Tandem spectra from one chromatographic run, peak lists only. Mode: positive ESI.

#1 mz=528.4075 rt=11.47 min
strong (>30%): 420.183 510.250 511.249 512.259
medium (5-30%): 227.201 229.202 279.196 281.185 312.084 323.281 335.173 352.183 353.109 406.209 421.164 422.223 423.205 462.199 483.176 493.147 509.275 513.231
weak (<5%): 209.054 216.135 230.161 239.130 280.215 295.163 389.150 403.231 404.168 467.309 492.215 495.182 501.249 519.634

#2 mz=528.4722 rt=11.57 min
strong (>30%): 500.275 510.205 511.240
medium (5-30%): 176.073 295.252 323.208 325.265 335.246 361.255 379.200 394.255 401.181 402.239 404.266 420.196 458.225 482.287 483.243 484.305 492.238 501.247 509.255 512.219
weak (<5%): 204.112 279.173 281.208 296.310 307.298 327.153 333.217 336.258 352.207 353.138 380.231 422.197 434.183

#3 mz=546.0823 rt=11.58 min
strong (>30%): 528.211 529.253
medium (5-30%): 283.262 295.256 323.255 324.255 394.240 410.207 438.191 465.209 478.192 483.220 493.232 500.303 501.247 510.229 511.267 526.237 527.262
weak (<5%): 251.169 255.200 269.259 281.208 325.176 375.244 376.186 377.142 393.195 420.236 464.172 479.199 498.238 499.318 508.235 509.230 512.230

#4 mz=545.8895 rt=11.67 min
strong (>30%): 526.256 528.213 529.215
medium (5-30%): 229.195 255.144 281.213 282.206 323.170 335.261 363.176 375.222 376.234 420.168 438.239 483.244 498.281 509.099 510.241 511.294 527.235
weak (<5%): 324.208 332.140 336.293 361.203 371.103 378.271 394.140 395.173 421.237 422.222 442.234 444.212 460.150 482.274 484.276 499.212

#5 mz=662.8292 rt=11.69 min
strong (>30%): 336.170 384.155 449.234 549.206 550.216 643.318
medium (5-30%): 214.147 332.090 334.219 354.208 366.119 467.241 507.057 523.523 528.129 551.146 552.320 564.167 571.230 586.126 599.109 602.130 607.278 608.234 615.174 616.400 618.267 625.198 644.199 644.441 645.151 645.384 645.717 646.377 654.943 661.222

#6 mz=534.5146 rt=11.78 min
strong (>30%): 283.235 516.265
medium (5-30%): 213.140 252.107 284.223 307.224 367.218 517.264
weak (<5%): 168.124 214.171 227.174 234.125 253.149 281.255 285.283 297.203 308.358 325.329 349.278 368.254 420.091 420.319 424.258 446.212 464.286 464.998 518.325

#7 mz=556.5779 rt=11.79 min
strong (>30%): 380.096 389.201 420.225 421.181 538.225
medium (5-30%): 199.022 200.018 228.959 255.199 274.083 276.991 286.112 300.305 323.991 328.154 342.376 343.241 347.147 348.178 352.803 377.125 381.244 406.222 407.189 436.336 459.148 486.335 499.161 511.116 514.303 526.112 539.321 540.146
weak (<5%): 264.991 390.275 418.006

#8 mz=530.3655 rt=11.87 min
strong (>30%): 323.229 462.228 512.248 513.245
medium (5-30%): 281.232 295.222 305.238 306.240 314.133 324.284 340.131 422.198 448.209 460.184 463.226 469.252 494.219 495.284 496.302 514.241
weak (<5%): 187.188 191.095 227.187 234.084 253.160 255.072 296.233 297.249 322.039 394.167 406.277 407.267 443.324 449.228 461.276 515.291

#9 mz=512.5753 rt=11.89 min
strong (>30%): 323.234 335.220
medium (5-30%): 171.135 175.104 201.156 225.161 227.142 229.196 235.147 241.206 281.207 295.203 296.222 297.241 305.229 306.245 324.224 336.156 404.163 406.291 407.226 429.208 444.178 484.273 485.211 494.282 495.250
weak (<5%): 173.133 190.061 199.126 211.079 216.031 239.189 255.125 377.162 418.230

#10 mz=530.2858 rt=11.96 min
strong (>30%): 323.211 462.207 512.238 513.233
medium (5-30%): 255.155 281.214 295.246 305.219 306.236 314.096 324.198 377.230 407.233 422.217 423.226 448.197 460.237 463.233 469.329 495.239 510.265 511.241 514.217
weak (<5%): 227.164 239.157 297.208 340.080 394.170 404.133 406.337 420.308 449.176 458.261 459.245 486.332 494.177

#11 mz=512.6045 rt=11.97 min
strong (>30%): 323.206 335.191 494.255
medium (5-30%): 157.179 171.132 175.149 190.161 227.149 229.213 230.177 239.162 242.140 255.162 281.250 284.116 295.242 297.122 297.307 305.153 306.169 324.147 336.197 377.205 378.289 388.244 401.142 404.206 405.188 406.285 407.175 429.260 450.132 453.194 484.306 495.211 496.229

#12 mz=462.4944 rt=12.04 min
strong (>30%): 255.183 445.196
medium (5-30%): 171.150 227.179 256.177 314.081 353.156 427.271 444.191 446.191
weak (<5%): 157.104 181.088 185.145 219.024 228.182 233.990 253.142 257.220 296.138 315.119 316.108 318.160 321.106 329.087 332.228 335.199 338.154 339.191 340.196 399.234 401.223 417.203 418.215 426.239 428.231 443.275

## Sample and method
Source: Fungi
MS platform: amaZon X
Study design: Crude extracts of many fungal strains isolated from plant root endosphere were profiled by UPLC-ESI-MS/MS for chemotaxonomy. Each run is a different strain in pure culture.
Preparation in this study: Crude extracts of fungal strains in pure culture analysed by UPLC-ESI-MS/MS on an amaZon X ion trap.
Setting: root endosphere isolate
Method: UPLC-ESI-MS/MS, amaZon X
Material: crude extract of pure fungal culture
Project: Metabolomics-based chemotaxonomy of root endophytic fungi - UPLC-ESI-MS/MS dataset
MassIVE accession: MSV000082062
